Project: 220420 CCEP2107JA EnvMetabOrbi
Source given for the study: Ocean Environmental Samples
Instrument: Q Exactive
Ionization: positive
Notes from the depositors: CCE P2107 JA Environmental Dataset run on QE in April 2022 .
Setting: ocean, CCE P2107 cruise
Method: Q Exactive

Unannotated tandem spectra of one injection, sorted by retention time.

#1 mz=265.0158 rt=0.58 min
241.9998 105
223.9891 42
218.9839 999
203.1027 57
200.9732 371
190.9889 80
172.9783 28
144.0656 33
122.0714 60

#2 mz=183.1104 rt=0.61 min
183.1109 136
159.9695 123
154.9901 22
141.9588 221
131.9745 213
113.9638 999
90.9478 69

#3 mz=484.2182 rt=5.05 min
467.1551 417
449.1957 633
449.1429 875
435.1175 396
431.1754 999
421.1426 390
417.1661 398
417.1176 424
413.1611 488
403.1840 492
403.1318 490
389.1664 464
389.1172 465
385.1684 577
371.1498 626
371.1121 462
357.1338 495
343.1546 395
343.1179 467
325.1442 386
311.1279 381
283.1331 421

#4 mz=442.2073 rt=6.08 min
425.1875 528
424.1813 797
407.1702 999
393.1550 749
393.1167 361
389.1594 544
375.1441 796
365.1603 369
361.1643 509
357.1336 420
347.1496 721
347.1122 435
333.1335 406
329.1386 726
315.1227 528
301.1436 454
301.1072 374
297.1121 372
287.1281 494
273.1122 358
269.1172 492
184.0735 372

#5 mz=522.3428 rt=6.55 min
522.3474 999
505.2109 240
487.1985 192
469.1763 210
455.1729 188
427.1815 190
409.1661 192
173.0963 178
167.0705 172
163.0756 198
159.0807 163
151.0753 173
141.0552 171
135.0806 174
119.0857 229
111.0442 171
110.0965 461
109.0649 254
107.0857 202
95.0494 246
93.0701 172
83.0493 189

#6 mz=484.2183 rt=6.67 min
467.1938 492
449.1787 999
435.1678 984
431.1610 393
421.1893 374
417.1526 893
407.1755 370
399.1387 419
389.1608 893
375.1439 521
371.1492 735
357.1333 777
343.1544 533
339.1230 365
329.1386 544
325.1437 432
315.1228 426
311.1279 573
297.1123 427
283.1328 417
269.1176 464
184.0736 514

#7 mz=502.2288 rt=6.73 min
453.1808 536
449.1776 379
435.1702 738
417.1503 393
407.1764 581
403.1373 434
393.1573 425
389.1616 447
375.1452 663
361.1288 385
357.1336 556
347.1494 381
347.1123 392
343.1178 467
329.1385 490
315.1227 551
301.1075 413
297.1122 440
287.1280 397
287.0919 388
184.0735 999
167.0705 401

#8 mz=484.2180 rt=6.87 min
467.1924 492
449.1776 896
435.1657 999
421.1908 413
417.1521 832
403.1791 416
399.1376 434
389.1602 939
375.1442 511
371.1493 617
357.1334 722
343.1547 544
339.1229 424
329.1387 686
315.1232 410
311.1281 625
297.1122 433
283.1332 443
269.1175 428
241.1231 383
184.0737 480
104.1071 767

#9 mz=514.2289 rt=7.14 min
479.1860 447
465.1778 677
447.1630 808
429.1475 359
419.1704 899
415.1347 492
405.1556 529
401.1595 518
387.1445 698
369.1320 451
359.1492 473
355.1172 402
345.1338 366
341.1389 507
327.1232 633
313.1441 370
299.1283 603
285.1125 461
281.1176 453
257.1178 424
184.0736 999
104.1072 936

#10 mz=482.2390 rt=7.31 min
447.2059 985
433.1986 949
433.1466 858
415.1816 999
405.1503 741
397.1645 642
387.1813 830
387.1433 919
373.1249 676
369.1705 754
355.1546 757
355.1174 629
341.1385 642
327.1592 762
327.1229 715
313.1439 686
309.1479 808
299.1279 610
147.1170 897
119.0856 866
107.0857 618
105.0700 923

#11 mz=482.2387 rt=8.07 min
465.2214 469
447.2012 727
433.1931 999
433.1425 403
415.1760 887
405.1981 439
401.1607 384
387.1834 786
373.1672 474
373.1261 431
369.1704 515
355.1538 700
341.1759 381
341.1382 441
337.1431 413
327.1593 575
313.1438 499
309.1485 499
295.1333 482
285.1487 375
267.1381 455
253.1237 460

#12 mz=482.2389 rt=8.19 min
465.2219 458
447.1982 785
433.1931 999
433.1434 476
415.1749 922
387.1834 784
387.1350 432
373.1663 480
373.1261 474
369.1699 544
355.1543 739
341.1755 433
341.1384 424
327.1595 699
327.1230 500
313.1437 520
295.1332 660
267.1385 530
161.0963 443
119.0857 447
109.0650 494
107.0856 438

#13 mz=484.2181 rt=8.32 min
467.1842 435
435.1574 999
417.1994 699
417.1512 479
407.1672 531
403.1308 482
389.1977 490
389.1589 678
385.1671 439
375.1820 414
375.1435 702
357.1705 677
357.1330 690
329.1385 631
325.1431 433
315.1594 501
315.1230 552
301.1439 497
297.1484 451
297.1120 553
287.1281 422
269.1174 515

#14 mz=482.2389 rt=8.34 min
482.2449 999
447.1974 569
433.1899 914
415.1735 728
405.1977 329
387.1818 526
383.1487 348
373.1652 587
369.1702 382
359.1491 357
355.1543 638
341.1753 347
341.1385 345
337.1428 324
327.1595 576
313.1436 426
309.1486 395
295.1333 407
133.1015 334
119.0855 357
109.0650 344
107.0855 337

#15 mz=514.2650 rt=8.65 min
465.2164 497
465.1619 580
447.2129 516
433.1488 469
415.1785 474
405.1472 454
387.1870 555
387.1366 463
373.1677 460
359.1493 460
355.1545 479
327.1227 546
313.1436 541
299.1278 567
229.0812 999
184.0733 486
167.0713 439
153.0550 483
135.0804 899
123.0805 450
119.0858 440
109.0650 527

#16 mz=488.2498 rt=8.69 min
439.2079 777
421.1919 867
407.1732 905
389.1594 745
379.1803 694
379.1320 572
375.1436 558
361.1668 916
347.1502 749
329.1388 999
319.1182 503
315.1234 626
311.1281 522
301.1436 646
287.1283 727
269.1180 558
259.1337 511
245.1174 545
181.0861 522
167.0708 502
109.0650 584
104.1072 592

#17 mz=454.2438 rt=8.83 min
419.2095 553
405.1921 889
405.1521 466
387.1809 654
377.1581 492
373.1650 419
359.1860 595
359.1481 339
355.1537 415
345.1704 507
345.1330 415
341.1756 345
327.1592 661
309.1483 343
299.1646 496
299.1282 342
285.1487 345
281.1540 362
184.0735 999
133.1012 351
119.0856 356
93.0701 349

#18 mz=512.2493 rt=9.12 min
463.1933 999
445.1772 729
431.1651 671
417.1889 610
413.1520 432
403.1753 701
385.1624 621
371.1489 616
357.1697 410
353.1378 447
343.1550 417
325.1431 540
311.1278 501
184.0737 460
167.0707 399
145.1016 402
135.0806 729
121.1013 402
119.0858 470
109.0648 412
107.0858 502
93.0700 470

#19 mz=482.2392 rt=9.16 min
482.2428 999
446.2650 347
444.2674 273
433.1820 357
415.2156 147
415.1672 200
405.1941 144
401.1542 172
387.1785 197
373.1658 230
355.1922 148
355.1547 211
327.1604 175
313.1447 192
309.1499 150
295.1340 170
267.1390 147
183.1165 189
135.0805 148
119.0858 189
95.0857 148
93.0701 149

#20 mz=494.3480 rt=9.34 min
494.3517 999
445.1756 155
427.2179 163
184.0735 130
171.1167 164
157.1016 144
147.0807 127
145.1013 149
135.0804 174
133.1014 144
131.0858 139
127.0391 211
121.1013 162
119.0858 215
109.0649 162
107.0856 160
105.0700 161
104.1071 160
95.0856 180
93.0700 187
91.0543 164
81.0701 161

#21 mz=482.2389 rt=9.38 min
482.2414 999
450.2685 924
433.1796 504
173.1328 395
171.1169 469
159.1171 682
157.1013 441
152.1071 811
145.1014 731
133.1013 613
131.0857 829
121.1013 529
119.0858 840
117.0700 777
107.0857 610
105.0701 643
102.0551 940
95.0856 590
93.0700 852
91.0544 779
81.0701 640
79.0545 577

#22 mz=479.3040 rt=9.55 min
479.3063 999
173.0963 193
171.1170 218
161.0960 211
149.0963 210
149.0629 281
135.0805 236
133.1017 262
131.0857 221
123.0806 208
121.1013 222
121.0685 534
119.0855 290
109.1012 245
107.0856 311
105.0702 280
95.0857 316
95.0494 227
93.0701 201
87.0442 344
81.0702 271
79.0544 212

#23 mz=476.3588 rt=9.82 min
476.3589 999
427.2172 100
171.1172 71
159.1174 77
157.1012 77
149.0964 91
147.0804 72
145.1015 102
135.0807 99
133.1012 103
131.0857 79
123.0807 84
121.1014 88
119.0857 106
109.1013 83
109.0650 87
107.0857 87
105.0699 81
95.0857 138
95.0494 90
93.0701 106
81.0702 120

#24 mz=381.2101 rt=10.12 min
381.2086 450
345.2061 367
313.1806 612
295.1695 546
271.1698 390
177.0914 652
171.1169 417
157.1014 511
149.0964 999
145.1013 621
143.0856 382
135.0807 368
133.1014 683
133.0649 451
131.0857 624
121.0650 492
119.0858 610
107.0857 547
105.0701 773
93.0700 764
91.0543 623
81.0702 454

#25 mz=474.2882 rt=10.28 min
187.1123 548
185.1323 433
171.1172 485
159.1169 509
157.1015 507
149.0963 521
145.1013 999
144.0657 599
135.0804 477
133.1013 819
131.0857 758
121.1013 628
119.0857 720
109.1014 582
109.0650 526
107.0857 962
105.0700 722
95.0857 655
95.0493 458
93.0700 746
91.0545 574
81.0701 635
